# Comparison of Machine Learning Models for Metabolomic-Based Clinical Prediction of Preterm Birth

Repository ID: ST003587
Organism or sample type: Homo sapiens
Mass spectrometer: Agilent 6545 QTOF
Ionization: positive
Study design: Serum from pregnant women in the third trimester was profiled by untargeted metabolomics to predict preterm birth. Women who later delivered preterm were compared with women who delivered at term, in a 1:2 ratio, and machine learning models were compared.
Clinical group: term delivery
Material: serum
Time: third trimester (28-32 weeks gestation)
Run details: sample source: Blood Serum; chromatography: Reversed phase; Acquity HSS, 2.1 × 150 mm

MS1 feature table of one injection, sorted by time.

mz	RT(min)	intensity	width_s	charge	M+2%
172.097	3.69	6.5e2	3	-	-
253.104	3.70	1.2e3	5	-	-
272.185	3.70	9.2e2	3	-	-
158.096	3.70	6.6e2	5	-	-
531.313	3.70	4.2e2	2	-	-
303.141	3.70	1.5e3	5	-	-
184.097	3.70	7.5e2	3	-	-
287.161	3.71	1.5e3	5	2	-
344.157	3.71	1.3e3	3	-	-
238.105	3.71	8.8e2	4	-	-
254.174	3.71	5.2e2	3	-	-
265.190	3.71	4.7e2	2	-	-
227.124	3.71	4.1e2	3	-	-
300.201	3.71	1.1e3	2	-	-
259.115	3.71	6.7e2	5	-	-
112.076	3.72	9.6e2	3	-	-
293.190	3.72	4.6e2	3	-	-
110.536	3.72	2.3e3	4	-	-
102.032	3.72	1.9e3	3	-	-
206.088	3.72	1.6e3	3	-	-
131.551	3.72	6.6e2	4	-	-
365.126	3.72	5.2e2	2	-	-
230.107	3.73	2.9e3	2	2	-
109.517	3.73	1.1e3	4	-	-
142.555	3.73	9.8e2	2	-	-
99.080	3.73	9.1e2	4	-	-
127.041	3.73	9.0e2	4	-	-
114.055	3.73	8.2e2	5	-	-
242.033	3.73	6.8e2	4	-	-
317.090	3.73	6.7e2	3	-	-
188.564	3.73	6.3e2	2	-	-
151.059	3.73	6.1e2	3	-	-
161.064	3.73	5.2e2	4	-	-
300.147	3.73	5.1e2	2	-	-
244.091	3.73	5.0e2	3	-	-
130.531	3.73	4.6e2	5	-	-
105.069	3.73	4.4e2	5	-	-
240.008	3.73	4.1e2	2	-	-
130.030	3.74	2.4e3	3	-	-
136.047	3.74	1.4e3	4	-	-
90.023	3.74	7.4e2	4	-	-
90.976	3.74	6.4e2	9	-	-
241.015	3.74	6.0e2	4	-	-
297.093	3.74	5.2e2	3	-	-
281.174	3.74	5.0e2	2	-	-
266.069	3.74	4.8e2	3	-	-
111.036	3.74	4.4e2	2	-	-
383.136	3.74	4.2e2	1	-	-
169.086	3.74	1.3e3	4	-	-
249.070	3.74	1.3e3	4	-	-
187.096	3.74	8.2e2	4	-	-
335.157	3.74	7.3e2	4	-	-
192.073	3.74	6.8e2	2	-	-
122.546	3.74	5.7e2	5	-	-
282.041	3.74	4.5e2	2	-	-
193.095	3.75	9.9e2	3	-	-
151.076	3.75	7.4e2	4	-	-
205.106	3.75	5.3e2	6	-	-
243.055	3.75	4.6e2	5	-	-
107.966	3.75	4.3e2	27	-	-
243.083	3.75	7.2e2	4	-	-
653.361	3.76	8.0e2	4	-	-
249.157	3.76	7.4e2	4	-	-
352.222	3.76	6.7e2	4	-	-
330.178	3.77	1.5e3	3	1	-
252.134	3.77	6.4e2	4	-	-
269.137	3.77	4.0e2	4	-	-
245.099	3.77	1.7e3	3	-	-
365.176	3.77	6.0e2	7	-	-
319.135	3.78	1.5e3	4	-	-
154.086	3.78	4.9e2	3	-	-
140.107	3.79	1.5e3	3	-	-
239.138	3.79	1.1e3	4	-	-
343.031	3.79	1.1e3	3	-	-
283.166	3.79	5.3e2	6	-	-
190.084	3.79	2.7e3	3	-	-
185.079	3.79	1.6e3	4	-	-
155.107	3.79	1.4e3	3	-	-
211.144	3.79	4.3e2	3	-	-
168.101	3.80	1.1e3	3	-	-
388.184	3.80	9.9e2	5	-	-
236.090	3.80	4.5e2	7	-	-
617.314	3.80	6.4e2	9	-	-
133.539	3.80	6.4e2	4	-	-
226.113	3.81	9.1e2	11	-	-
144.102	3.81	9.0e2	4	-	-
432.209	3.81	5.7e2	4	-	-
205.084	3.81	2.4e3	3	-	-
193.084	3.81	1.7e3	5	-	-
171.113	3.81	1.6e3	3	-	-
283.114	3.81	6.6e2	5	-	-
344.157	3.81	5.8e2	4	-	-
410.227	3.81	4.3e2	3	-	-
221.079	3.82	2.8e3	4	1	-
158.154	3.82	1.2e3	3	-	-
174.058	3.82	9.3e2	3	-	-
125.107	3.82	7.2e2	3	-	-
156.102	3.82	5.9e2	4	-	-
315.147	3.82	5.9e2	3	-	-
167.068	3.82	5.8e2	4	-	-
464.236	3.82	5.6e2	4	-	-
123.116	3.82	5.5e2	6	-	-
197.079	3.83	2.7e3	8	1	-
139.076	3.83	7.8e2	4	-	-
295.132	3.83	5.5e2	4	-	-
142.032	3.83	4.3e2	2	-	-
93.070	3.83	4.1e2	3	-	-
483.256	3.83	2.0e3	15	-	-
177.052	3.83	4.4e2	4	-	-
66.005	3.83	4.2e2	30	-	-
197.128	3.83	4.1e2	2	-	-
111.081	3.84	1.3e3	4	-	-
182.034	3.84	1.0e3	4	-	-
160.053	3.84	8.8e2	5	-	-
291.132	3.84	7.4e2	4	-	-
240.121	3.84	4.9e2	3	-	-
243.120	3.85	2.3e3	8	1	-
169.134	3.85	1.0e3	3	-	-
97.065	3.85	7.6e2	6	-	-
146.059	3.85	5.5e2	5	-	-
144.081	3.85	4.6e2	5	-	-
360.189	3.85	4.4e2	20	-	-
361.173	3.85	7.9e2	4	-	-
229.141	3.85	5.1e2	2	-	-
294.133	3.86	2.1e3	4	-	-
225.074	3.86	1.8e3	5	-	-
490.251	3.86	5.4e2	9	-	-
88.509	3.86	4.1e2	7	-	-
505.301	3.86	1.4e3	11	-	-
484.260	3.86	5.3e2	13	-	-
295.078	3.86	4.8e2	4	-	-
237.110	3.87	9.1e2	4	-	-
556.308	3.87	6.2e2	8	-	-
153.091	3.87	4.1e2	6	-	-
215.089	3.88	1.1e3	4	-	-
524.283	3.88	6.8e2	3	-	-
171.101	3.88	5.8e2	3	-	-
134.547	3.88	7.0e2	7	-	-
256.154	3.88	6.3e2	3	-	-
125.523	3.88	5.2e2	3	-	-
224.164	3.89	9.7e2	4	-	-
215.029	3.89	7.8e2	3	-	-
195.062	3.89	7.2e2	4	-	-
138.091	3.90	2.6e3	3	-	-
242.175	3.90	2.5e3	4	1	-
171.065	3.90	2.3e3	4	1	-
250.084	3.90	1.3e3	6	-	-
273.065	3.90	6.1e2	6	-	-
446.227	3.90	4.9e2	18	-	-
160.957	3.90	5.5e2	145	-	-
299.146	3.91	1.0e3	5	-	-
104.536	3.91	8.9e2	3	-	-
191.045	3.91	5.6e2	4	-	-
123.091	3.91	4.9e2	5	-	-
213.043	3.91	4.6e2	2	-	-
233.126	3.91	2.2e3	4	-	-
330.178	3.92	1.2e3	3	-	-
208.094	3.92	1.2e3	4	-	-
258.206	3.92	5.0e2	3	-	-
179.128	3.92	9.5e2	3	-	-
197.127	3.92	4.3e2	3	-	-
144.102	3.93	1.1e3	4	-	-
171.113	3.93	2.4e3	3	-	-
521.295	3.93	6.6e2	10	-	-
191.030	3.93	6.5e2	3	-	-
214.008	3.94	2.4e3	3	-	-
338.193	3.94	1.0e3	4	-	-
125.541	3.94	7.8e2	5	-	-
280.123	3.94	5.5e2	5	-	-
88.039	3.94	4.4e2	2	-	-
194.117	3.95	1.8e3	4	1	-
445.230	3.95	1.4e3	3	-	-
245.126	3.95	1.3e3	2	-	-
289.125	3.95	1.3e3	4	-	-
206.012	3.95	1.2e3	3	-	-
148.562	3.95	7.8e2	3	-	-
181.123	3.95	6.6e2	3	-	-
128.071	3.95	4.8e2	6	-	-
126.530	3.95	4.5e2	2	-	-
101.020	3.95	2.3e3	3	-	-
344.227	3.95	1.8e3	3	1	-
105.033	3.95	1.4e3	3	-	-
80.507	3.95	8.2e2	3	-	-
303.132	3.95	5.8e2	4	-	-
247.078	3.96	2.0e3	3	-	-
256.116	3.96	7.7e2	4	-	-
121.535	3.96	5.8e2	3	-	-
327.201	3.96	4.8e2	3	-	-
176.069	3.96	1.5e3	4	-	-
255.170	3.96	1.5e3	3	-	-
259.054	3.96	4.8e2	5	-	-
404.215	3.97	2.3e3	7	1	-
202.048	3.97	1.3e3	4	-	-
345.178	3.97	1.3e3	4	1	-
269.099	3.97	4.6e2	21	-	-
320.125	3.97	4.6e2	3	-	-
211.058	3.97	4.4e2	3	-	-
214.045	3.97	4.2e2	2	-	-
119.523	3.97	4.1e2	3	-	-
192.064	3.97	2.1e3	3	-	-
